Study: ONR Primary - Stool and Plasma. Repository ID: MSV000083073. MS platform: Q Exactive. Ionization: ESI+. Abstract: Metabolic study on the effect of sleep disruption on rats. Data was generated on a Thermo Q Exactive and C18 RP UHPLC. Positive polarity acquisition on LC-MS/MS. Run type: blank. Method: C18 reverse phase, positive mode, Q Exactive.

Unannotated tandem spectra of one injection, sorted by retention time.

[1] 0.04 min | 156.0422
```
72.9379=418
74.0971=146
74.9384=28
90.9482=226
91.9489=28
108.9586=62
108.9846=23
113.9641=689
114.9660=72
115.9643=67
130.0626=115
131.9744=401
132.9589=30
132.9766=64
133.9754=30
156.0423=1000
```

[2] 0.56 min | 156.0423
```
72.9379=534
73.9383=27
74.0973=198
74.9382=29
90.9483=256
108.9584=34
113.9642=651
114.9660=53
115.9646=134
130.0633=111
131.9746=510
132.9759=47
156.0423=1000
```

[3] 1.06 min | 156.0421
```
72.9378=369
73.9384=36
74.0971=171
90.9481=153
113.9640=515
114.9666=37
115.9643=106
130.0629=125
131.9743=328
132.9754=26
133.9742=36
156.0421=1000
```

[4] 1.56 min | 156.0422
```
72.9378=455
73.9380=43
74.0972=137
90.9483=174
96.9689=32
108.9584=57
113.9641=617
114.9651=36
115.9638=63
130.0630=123
131.9743=326
156.0421=1000
```

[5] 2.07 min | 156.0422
```
56.9653=31
72.9378=472
74.0971=153
74.9383=26
78.0704=25
90.9482=214
108.9584=32
113.9641=692
114.9652=70
115.9641=97
130.0631=125
131.9743=424
132.9769=57
133.9744=29
156.0421=1000
```

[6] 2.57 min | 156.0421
```
56.9655=37
72.9378=585
73.9383=26
74.0971=158
74.9382=26
90.9483=210
92.9485=33
108.9585=61
113.9641=767
114.9663=49
115.9646=114
130.0631=115
131.9743=479
132.9758=31
133.9748=67
134.0130=27
156.0422=1000
```

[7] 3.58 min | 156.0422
```
56.9656=36
72.9378=515
73.9385=38
74.0971=165
74.9382=39
90.9483=210
108.9586=62
113.9640=689
114.9660=64
115.9643=109
130.0634=113
131.9744=533
132.9772=45
133.9745=48
156.0422=1000
```

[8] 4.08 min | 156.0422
```
56.9656=47
72.9378=465
73.9383=33
74.0972=200
74.9383=38
90.9483=221
92.9484=25
96.9693=26
108.9586=71
113.9641=585
114.9661=63
115.9648=120
130.0629=90
131.9744=436
132.9759=24
133.9740=49
156.0422=1000
```

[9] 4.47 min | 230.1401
```
51.9227=55
84.9603=125
148.0876=97
175.0155=172
206.9286=107
224.9398=152
226.2774=84
230.1402=1000
```

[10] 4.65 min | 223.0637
```
62.9112=44
91.0579=153
176.9805=83
193.9315=55
199.9965=198
207.0319=153
209.0108=116
223.0637=1000
```

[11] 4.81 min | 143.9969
```
56.9657=51
79.0185=162
84.9603=570
88.0237=145
97.0081=105
102.9707=140
120.0238=75
120.9813=85
121.9662=78
122.0195=1000
134.0129=35
```

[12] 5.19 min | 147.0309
```
97.0081=60
122.0196=91
123.9645=78
124.0151=1000
130.0285=62
142.0255=193
147.0308=101
```

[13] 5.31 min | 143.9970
```
56.9656=88
60.9585=37
70.0133=34
79.0186=394
84.9604=721
88.0238=351
97.0081=98
102.9709=201
116.0023=33
120.0243=79
120.9811=90
121.9665=149
122.0196=1000
134.0129=36
```

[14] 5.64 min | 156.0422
```
72.9378=487
73.9384=42
74.0972=181
74.9316=40
74.9382=76
90.9482=197
97.9918=26
103.0365=24
108.9590=29
113.9640=707
114.9664=46
115.9644=205
130.0629=73
131.9744=396
132.9771=38
133.9748=96
156.0422=1000
```

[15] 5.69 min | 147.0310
```
64.9555=40
97.0081=57
104.9081=36
105.9540=39
122.0196=75
123.9645=198
124.0152=1000
130.0291=76
142.0257=151
147.0313=71
```

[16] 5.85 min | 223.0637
```
55.0421=212
86.0205=211
127.1424=209
139.1775=224
199.9967=333
223.0636=1000
```

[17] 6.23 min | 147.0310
```
64.9280=94
86.0298=44
97.0081=62
101.8582=48
102.9899=112
122.0197=90
123.9645=512
124.0151=1000
130.0291=95
137.0462=58
142.0257=197
```

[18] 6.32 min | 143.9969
```
56.9656=153
60.9584=31
62.9299=68
70.0133=90
79.0185=830
84.9603=821
88.0237=1000
91.0284=38
97.0080=68
97.0291=47
100.0335=32
102.9708=214
111.0273=30
120.9658=41
120.9814=147
121.9664=507
122.0195=534
134.0126=67
143.9969=41
```

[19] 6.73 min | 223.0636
```
63.0595=251
132.0758=317
223.0635=1000
```

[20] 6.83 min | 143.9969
```
56.9656=127
62.9298=149
70.0133=102
79.0185=1000
84.9603=582
88.0237=899
90.0206=37
102.9706=127
116.9718=33
120.9644=67
120.9807=93
121.9664=880
122.0195=182
```

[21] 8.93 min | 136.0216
```
80.0495=34
82.9921=37
94.0661=42
95.0610=69
107.0861=68
109.0765=98
136.0215=1000
```

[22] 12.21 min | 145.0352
```
84.9603=131
97.0081=89
102.9708=32
121.9664=123
122.0195=1000
145.0353=52
```
